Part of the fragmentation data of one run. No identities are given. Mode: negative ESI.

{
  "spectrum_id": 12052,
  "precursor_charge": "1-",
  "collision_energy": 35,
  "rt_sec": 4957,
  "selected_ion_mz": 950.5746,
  "data": [[285.3138, 65], [431.2730, 999], [432.3077, 603], [504.5200, 242], [505.5397, 271], [506.4034, 167], [654.2863, 54], [804.7404, 44], [806.4236, 58], [828.1323, 42], [934.2792, 162], [935.3142, 96]]
}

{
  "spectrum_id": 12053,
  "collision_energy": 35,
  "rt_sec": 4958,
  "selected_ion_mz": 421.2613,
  "data": [[153.1881, 34], [196.9116, 45], [210.9815, 59], [212.7652, 40], [215.1700, 36], [237.1358, 63], [251.2578, 35], [281.2178, 245], [317.0691, 69], [321.1605, 31], [329.2408, 63], [339.3542, 225], [353.2346, 40], [357.3291, 999], [375.3306, 167], [383.0507, 45], [403.3161, 502]]
}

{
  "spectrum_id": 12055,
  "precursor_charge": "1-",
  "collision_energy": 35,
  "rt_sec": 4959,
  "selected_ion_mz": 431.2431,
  "data": [[144.9734, 999], [146.0271, 117], [162.9531, 46], [285.1552, 50]]
}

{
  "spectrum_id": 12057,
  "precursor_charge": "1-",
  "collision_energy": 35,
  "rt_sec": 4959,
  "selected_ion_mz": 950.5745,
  "data": [[279.0925, 253], [321.3042, 61], [414.2601, 37], [424.5027, 67], [431.4313, 349], [432.3365, 999], [433.7423, 160], [504.2682, 991], [505.1958, 869], [506.1962, 100], [550.6114, 60], [556.2913, 117], [649.6104, 208], [760.3497, 254], [806.2495, 81], [825.8559, 100], [854.5420, 76], [889.3868, 45], [891.9158, 43], [893.5596, 442]]
}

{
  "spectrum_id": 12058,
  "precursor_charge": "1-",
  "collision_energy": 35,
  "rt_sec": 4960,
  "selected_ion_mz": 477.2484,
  "data": [[227.1605, 72], [228.9625, 123], [249.2422, 999], [263.1550, 71], [289.0393, 148], [293.1662, 72], [295.0661, 113], [307.3738, 203], [331.4028, 92], [375.3295, 141], [377.3994, 80], [382.3451, 129], [393.4406, 144], [401.1008, 80], [402.2154, 348], [413.0678, 128], [420.0879, 73], [431.1049, 216], [459.0125, 621], [459.8061, 247], [461.4185, 596], [462.5395, 246]]
}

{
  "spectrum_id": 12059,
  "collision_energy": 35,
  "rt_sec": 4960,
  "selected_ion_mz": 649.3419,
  "data": [[565.2409, 130], [595.1323, 34], [603.2264, 337], [605.3185, 999], [631.1519, 76]]
}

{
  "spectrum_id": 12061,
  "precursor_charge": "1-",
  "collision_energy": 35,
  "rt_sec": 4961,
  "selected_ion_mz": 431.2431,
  "data": [[144.9599, 999], [146.0260, 119], [163.0281, 39], [285.1888, 38], [286.2305, 30]]
}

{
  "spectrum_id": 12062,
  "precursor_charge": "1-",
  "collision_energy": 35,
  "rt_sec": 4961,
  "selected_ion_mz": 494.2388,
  "data": [[234.2735, 211], [316.2197, 273], [324.3259, 50], [342.4060, 34], [362.3459, 72], [368.9361, 145], [401.0620, 43], [407.9200, 54], [431.2833, 999], [432.3156, 106], [448.1059, 203], [448.9001, 231], [450.2758, 117], [456.2404, 497], [458.3148, 200], [467.3792, 102], [475.5256, 575], [476.2237, 405], [478.9724, 65]]
}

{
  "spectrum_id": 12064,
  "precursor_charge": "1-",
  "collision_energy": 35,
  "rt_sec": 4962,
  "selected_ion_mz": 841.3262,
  "data": [[268.8564, 820], [311.2172, 164], [339.3368, 233], [410.0788, 119], [431.2803, 149], [615.5720, 150], [638.5612, 347], [661.0815, 181], [676.5703, 263], [696.0275, 446], [709.5980, 327], [719.8743, 474], [737.4349, 243], [763.3098, 134], [782.2162, 459], [795.2213, 548], [795.9875, 999], [798.7919, 315], [809.1906, 264], [817.7646, 653], [822.4084, 838], [826.3087, 354]]
}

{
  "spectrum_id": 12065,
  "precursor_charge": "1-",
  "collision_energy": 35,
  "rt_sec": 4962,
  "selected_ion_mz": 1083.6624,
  "data": [[563.4959, 999], [710.3104, 381], [753.4814, 340], [813.9303, 618], [1065.8308, 201], [1066.8448, 643]]
}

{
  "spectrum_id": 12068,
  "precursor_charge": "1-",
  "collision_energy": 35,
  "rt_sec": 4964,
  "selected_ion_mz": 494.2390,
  "data": [[152.9001, 107], [209.0959, 50], [240.9454, 82], [254.2749, 166], [254.9976, 55], [256.1425, 120], [277.2495, 40], [297.3038, 116], [410.4894, 82], [414.4237, 129], [420.4057, 67], [431.3642, 498], [450.4575, 153], [456.2336, 999], [457.4526, 128], [458.3655, 312], [460.3869, 65], [461.9081, 54], [469.3365, 84], [476.4667, 526]]
}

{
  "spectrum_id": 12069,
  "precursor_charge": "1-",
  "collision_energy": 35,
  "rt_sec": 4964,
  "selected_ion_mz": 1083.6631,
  "data": [[709.1322, 432], [711.6072, 108], [888.4678, 182], [913.6433, 85], [967.0416, 557], [995.2698, 94], [1051.7356, 65], [1064.5038, 74], [1065.4275, 999]]
}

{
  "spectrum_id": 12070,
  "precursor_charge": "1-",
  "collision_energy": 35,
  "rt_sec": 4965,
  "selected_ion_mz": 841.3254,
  "data": [[408.0041, 659], [451.6734, 142], [482.1731, 229], [531.6365, 120], [589.3922, 125], [594.5587, 161], [658.3391, 647], [687.4398, 739], [761.5853, 525], [765.7426, 726], [794.3224, 999], [803.4886, 237], [804.5334, 363], [816.6725, 404], [823.6900, 746]]
}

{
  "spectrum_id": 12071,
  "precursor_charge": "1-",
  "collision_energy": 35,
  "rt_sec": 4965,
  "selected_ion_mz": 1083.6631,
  "data": [[790.6267, 75], [883.4841, 206], [899.1907, 80], [921.2058, 272], [934.6357, 80], [990.9004, 216], [1004.7510, 243], [1022.6741, 999], [1056.8296, 662], [1066.3228, 740]]
}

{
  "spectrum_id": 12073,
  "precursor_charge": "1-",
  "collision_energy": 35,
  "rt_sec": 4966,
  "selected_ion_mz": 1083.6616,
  "data": [[409.3309, 87], [565.3905, 417], [765.2850, 120], [777.6654, 163], [814.7188, 131], [975.5601, 126], [1022.6689, 743], [1062.7493, 359], [1066.5576, 999]]
}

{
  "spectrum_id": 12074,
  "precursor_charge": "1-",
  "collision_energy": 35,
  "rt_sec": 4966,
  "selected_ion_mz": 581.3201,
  "data": [[309.3535, 43], [433.3076, 96], [504.4163, 999], [517.1126, 68], [518.8833, 32], [527.4750, 43], [536.2733, 41], [545.2214, 38], [549.5106, 44], [552.5318, 35], [553.4907, 57], [562.7076, 88], [563.4625, 245]]
}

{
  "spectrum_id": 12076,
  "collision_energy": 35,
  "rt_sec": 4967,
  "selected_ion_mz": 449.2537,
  "data": [[278.7061, 42], [317.1853, 57], [318.9443, 59], [321.0075, 50], [327.3559, 65], [344.3548, 40], [347.3231, 76], [377.6811, 55], [405.0031, 204], [418.0152, 32], [420.8161, 88], [421.4301, 86], [430.8335, 198], [431.5119, 999]]
}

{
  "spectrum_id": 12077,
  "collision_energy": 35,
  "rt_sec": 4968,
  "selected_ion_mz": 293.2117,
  "data": [[171.1519, 52], [185.2155, 32], [195.1636, 36], [211.2122, 81], [221.0489, 30], [223.2470, 983], [231.2260, 84], [235.2519, 64], [249.2216, 81], [265.2105, 51], [275.3055, 999]]
}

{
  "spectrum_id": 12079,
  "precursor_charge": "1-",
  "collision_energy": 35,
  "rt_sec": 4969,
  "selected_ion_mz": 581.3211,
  "data": [[279.2076, 149], [358.0112, 46], [420.9598, 62], [433.4172, 32], [504.4340, 999], [525.5561, 54], [535.6017, 57], [537.4337, 45]]
}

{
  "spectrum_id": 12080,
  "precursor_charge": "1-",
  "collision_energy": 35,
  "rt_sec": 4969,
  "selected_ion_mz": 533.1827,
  "data": [[177.8910, 358], [193.1569, 867], [305.0334, 252], [339.0469, 256], [341.1288, 515], [343.0111, 110], [361.4031, 167], [440.2061, 158], [445.4389, 150], [461.3303, 90], [469.4347, 254], [470.1194, 184], [471.3561, 352], [487.3514, 161], [489.2853, 999], [491.4676, 130], [496.6523, 329], [497.3969, 231], [501.2534, 272], [503.4489, 244], [514.6025, 341], [515.5871, 418]]
}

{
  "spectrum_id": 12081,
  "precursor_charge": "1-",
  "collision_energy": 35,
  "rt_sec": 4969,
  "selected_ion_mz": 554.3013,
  "data": [[278.8882, 36], [408.2686, 62], [445.2852, 66], [454.4650, 78], [504.3282, 999], [504.9313, 44], [509.7468, 90], [510.3840, 38], [551.8249, 58]]
}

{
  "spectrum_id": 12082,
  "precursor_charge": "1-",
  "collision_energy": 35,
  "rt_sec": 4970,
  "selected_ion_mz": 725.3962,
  "data": [[397.4775, 60], [415.2075, 34], [477.0788, 32], [525.1550, 51], [640.7820, 37], [665.1472, 40], [679.2907, 999], [707.4164, 122]]
}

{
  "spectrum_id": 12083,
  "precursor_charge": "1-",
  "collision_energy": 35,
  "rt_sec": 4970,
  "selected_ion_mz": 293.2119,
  "data": [[195.1521, 49], [207.0420, 45], [223.1830, 800], [231.1517, 55], [235.1001, 36], [249.2907, 67], [265.2694, 33], [275.3052, 999]]
}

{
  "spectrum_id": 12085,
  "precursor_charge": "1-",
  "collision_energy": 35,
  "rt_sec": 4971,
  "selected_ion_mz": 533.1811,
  "data": [[191.1954, 112], [193.1071, 999], [243.1658, 103], [259.7867, 102], [279.2020, 107], [290.1413, 52], [295.3549, 168], [298.3199, 65], [300.9968, 58], [303.2253, 64], [339.2440, 332], [341.1532, 146], [448.8987, 304], [487.0056, 84], [489.3397, 56], [490.1607, 345], [496.3348, 379], [497.3588, 146], [498.3742, 85], [501.5424, 81], [514.8170, 125], [515.5962, 330]]
}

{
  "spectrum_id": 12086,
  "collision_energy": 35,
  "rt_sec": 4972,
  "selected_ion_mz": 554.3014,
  "data": [[277.1430, 54], [325.2318, 31], [375.3906, 85], [391.4826, 39], [405.2161, 95], [408.9511, 68], [486.2712, 36], [504.3489, 999], [509.6995, 225], [510.7331, 84], [518.1655, 37]]
}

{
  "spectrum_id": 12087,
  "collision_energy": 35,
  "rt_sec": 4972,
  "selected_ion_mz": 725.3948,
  "data": [[391.4349, 38], [394.4677, 33], [410.9922, 31], [415.4377, 37], [445.3190, 101], [478.1118, 34], [489.2585, 88], [531.2415, 35], [553.5150, 83], [561.3221, 37], [628.7230, 31], [664.6789, 51], [665.3457, 46], [679.2237, 999], [681.4689, 172], [688.8849, 46], [695.6086, 58], [707.1031, 270]]
}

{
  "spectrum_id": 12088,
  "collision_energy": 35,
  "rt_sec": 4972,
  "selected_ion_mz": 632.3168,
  "data": [[201.1500, 999], [202.1463, 133], [271.3184, 98], [286.2870, 201], [307.1708, 72], [325.3436, 182], [391.3989, 86], [434.1413, 228], [447.0749, 388], [504.3726, 160], [520.1719, 236], [524.6349, 153], [548.5366, 191], [561.1735, 276], [564.4124, 230], [572.2365, 255], [586.4518, 65], [587.8624, 172], [589.4981, 52], [598.3868, 82], [613.2460, 430], [614.2050, 204]]
}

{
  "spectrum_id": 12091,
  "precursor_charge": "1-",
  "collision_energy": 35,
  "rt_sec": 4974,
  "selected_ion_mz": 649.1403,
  "data": [[471.3777, 36], [504.1675, 47], [564.2608, 280], [579.8170, 55], [587.9313, 46], [605.3474, 999], [612.4578, 31], [630.9538, 111], [631.5554, 52]]
}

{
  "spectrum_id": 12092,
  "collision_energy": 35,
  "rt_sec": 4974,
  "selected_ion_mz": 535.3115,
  "data": [[253.1667, 346], [489.1490, 999], [499.3632, 75], [517.3574, 111]]
}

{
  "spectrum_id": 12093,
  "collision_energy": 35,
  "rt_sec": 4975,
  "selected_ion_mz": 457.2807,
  "data": [[201.0673, 111], [229.0347, 460], [243.0683, 226], [265.0464, 529], [297.2968, 131], [299.0233, 120], [309.2718, 352], [327.2599, 130], [341.2752, 138], [342.3365, 265], [355.2626, 452], [387.2473, 124], [388.3131, 217], [393.2501, 256], [398.7618, 375], [411.1452, 984], [413.3625, 858], [419.6543, 90], [421.4696, 999], [430.3370, 155], [439.4773, 842], [452.2738, 208]]
}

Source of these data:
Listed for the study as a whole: Petroselinum crispum, blank sample
Instrument: LTQ-FT (Thermo Fisher Scientific)
Sample: cultivar: Paramount; tissue: shoot; organism: Petroselinum crispum; treatment: cultivation shelf grown
Dataset: LC-MS analysis of parsley
Accession: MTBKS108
